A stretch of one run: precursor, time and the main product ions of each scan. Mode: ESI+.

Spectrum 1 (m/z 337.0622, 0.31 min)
{337.0622, 1.000}, {204.0245, 0.270}, {132.0033, 0.165}, {279.0566, 0.158}, {203.0768, 0.151}, {175.0455, 0.089}, {146.0190, 0.066}, {247.0669, 0.064},
{138.0527, 0.063}, {217.0564, 0.061}, {221.0876, 0.060}, {233.0513, 0.055}, {178.0088, 0.048}, {62.9822, 0.035}, {160.0348, 0.033}, {164.0297, 0.030},
{261.0459, 0.028}, {221.0532, 0.018}

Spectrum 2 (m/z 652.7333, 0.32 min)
{315.0801, 1.000}, {316.0833, 0.925}, {359.0449, 0.333}, {360.0461, 0.277}, {317.0861, 0.168}, {485.3015, 0.102}, {489.0970, 0.070}, {270.8304, 0.070},
{594.9981, 0.067}, {240.7324, 0.063}, {338.8163, 0.063}, {95.1080, 0.062}, {258.2549, 0.058}

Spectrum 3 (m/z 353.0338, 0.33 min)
{353.0324, 1.000}, {96.9575, 0.124}, {309.0367, 0.108}, {167.9949, 0.083}, {265.0474, 0.066}, {165.9791, 0.060}, {263.0385, 0.057}, {219.9983, 0.049},
{219.0504, 0.048}, {239.0675, 0.041}, {249.0167, 0.039}, {237.0587, 0.031}, {186.0057, 0.028}, {295.0296, 0.028}, {280.1444, 0.026}, {316.2726, 0.025},
{183.9894, 0.024}, {192.1548, 0.021}

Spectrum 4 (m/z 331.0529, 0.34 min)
{331.0526, 1.000}, {287.0553, 0.697}, {225.0550, 0.594}, {243.0654, 0.447}, {269.0443, 0.320}, {56.9653, 0.226}, {199.0756, 0.163}, {305.0668, 0.144},
{251.0338, 0.098}, {181.0654, 0.077}, {125.1075, 0.075}, {164.0240, 0.074}, {146.0128, 0.065}, {261.0756, 0.065}, {207.0451, 0.063}, {213.0552, 0.062},
{201.0551, 0.061}, {172.0288, 0.053}

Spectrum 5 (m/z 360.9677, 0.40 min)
{233.0559, 1.000}, {360.9682, 0.300}, {192.0531, 0.124}, {148.0393, 0.088}, {189.0659, 0.034}, {219.0401, 0.024}, {234.0612, 0.012}, {215.0454, 0.011},
{187.0496, 0.011}, {318.9573, 0.011}

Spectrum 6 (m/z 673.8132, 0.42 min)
{360.9684, 1.000}, {233.0561, 0.918}, {192.0527, 0.121}, {264.2262, 0.040}, {361.9716, 0.038}, {60.0560, 0.038}, {347.9635, 0.034}, {50.9219, 0.034},
{117.8652, 0.034}, {59.0611, 0.029}

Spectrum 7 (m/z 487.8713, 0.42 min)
{233.0559, 1.000}, {360.9684, 0.260}, {148.0394, 0.147}, {192.0532, 0.040}, {189.0658, 0.028}, {235.0711, 0.027}, {234.0587, 0.024}, {219.0417, 0.012}

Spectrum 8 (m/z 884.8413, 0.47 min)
{182.0272, 1.000}, {140.0166, 0.872}, {271.0750, 0.719}, {208.0429, 0.497}, {254.0484, 0.121}, {225.0697, 0.102}, {166.0327, 0.060}, {141.0202, 0.026},
{550.3134, 0.025}, {168.8788, 0.021}, {55.0427, 0.017}

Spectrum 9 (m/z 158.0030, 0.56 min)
{106.9920, 1.000}, {125.0026, 0.952}, {97.0077, 0.462}, {78.9973, 0.215}, {158.0038, 0.034}, {130.0078, 0.027}, {112.1123, 0.020}, {60.9869, 0.019},
{129.9789, 0.015}, {144.8475, 0.014}, {55.9350, 0.013}

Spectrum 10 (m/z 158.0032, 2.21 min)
{106.9921, 1.000}, {125.0027, 0.907}, {97.0077, 0.428}, {78.9973, 0.240}, {130.0083, 0.030}, {148.0189, 0.028}, {158.0030, 0.027}, {129.9790, 0.018},
{120.0241, 0.013}, {55.0453, 0.013}, {83.0883, 0.012}, {55.9681, 0.011}

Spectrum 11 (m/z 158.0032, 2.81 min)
{106.9921, 1.000}, {125.0027, 0.968}, {97.0078, 0.492}, {78.9974, 0.214}, {130.0082, 0.034}, {148.0187, 0.032}, {158.0032, 0.027}, {60.9869, 0.022}

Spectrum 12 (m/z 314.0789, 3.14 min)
{314.0811, 1.000}, {156.0773, 0.411}, {157.0810, 0.316}, {158.0071, 0.269}, {159.0104, 0.175}, {109.0479, 0.153}, {108.0442, 0.151}, {246.1066, 0.145},
{220.0198, 0.105}, {93.0527, 0.104}, {158.0184, 0.070}, {226.2817, 0.066}, {236.1644, 0.061}, {92.0495, 0.061}, {181.9215, 0.059}, {198.1009, 0.058},
{196.8688, 0.048}, {199.8628, 0.047}

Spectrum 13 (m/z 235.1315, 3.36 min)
{235.1309, 1.000}, {179.0705, 0.246}

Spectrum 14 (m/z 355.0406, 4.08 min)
{115.0325, 1.000}, {117.0282, 0.945}, {116.0364, 0.345}, {141.0117, 0.282}, {118.0318, 0.268}, {143.0074, 0.257}, {142.0158, 0.147}, {144.0112, 0.130},
{355.0417, 0.108}, {167.0860, 0.030}, {184.0534, 0.018}, {73.0109, 0.015}, {187.0538, 0.011}, {186.0499, 0.010}

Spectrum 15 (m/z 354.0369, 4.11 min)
{115.0325, 1.000}, {117.0283, 0.734}, {141.0117, 0.325}, {143.0075, 0.246}, {354.0393, 0.078}, {116.0365, 0.074}, {142.0164, 0.027}, {184.0539, 0.016},
{73.0109, 0.011}, {186.0500, 0.011}

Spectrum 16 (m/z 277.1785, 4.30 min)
{277.1776, 1.000}, {179.0107, 0.065}, {275.3036, 0.065}, {106.9682, 0.055}, {189.9068, 0.053}

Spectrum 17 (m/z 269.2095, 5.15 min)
{269.2092, 1.000}, {181.0840, 0.114}, {123.0421, 0.087}, {82.9492, 0.068}, {63.9729, 0.055}, {54.0310, 0.051}

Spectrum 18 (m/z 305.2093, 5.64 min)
{305.2100, 1.000}, {90.9766, 0.334}, {52.9282, 0.051}

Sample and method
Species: Homo sapiens
Acquired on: Q Exactive
Study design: Untargeted LC-MS/MS profiling of plasma from patients with osteoarthritis. The runs are individual patient samples together with pooled QC and blanks, with no comparison groups.
Sample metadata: clinical group: osteoarthritis; material: plasma
Project: 05122022 Osteoarthritis plasma
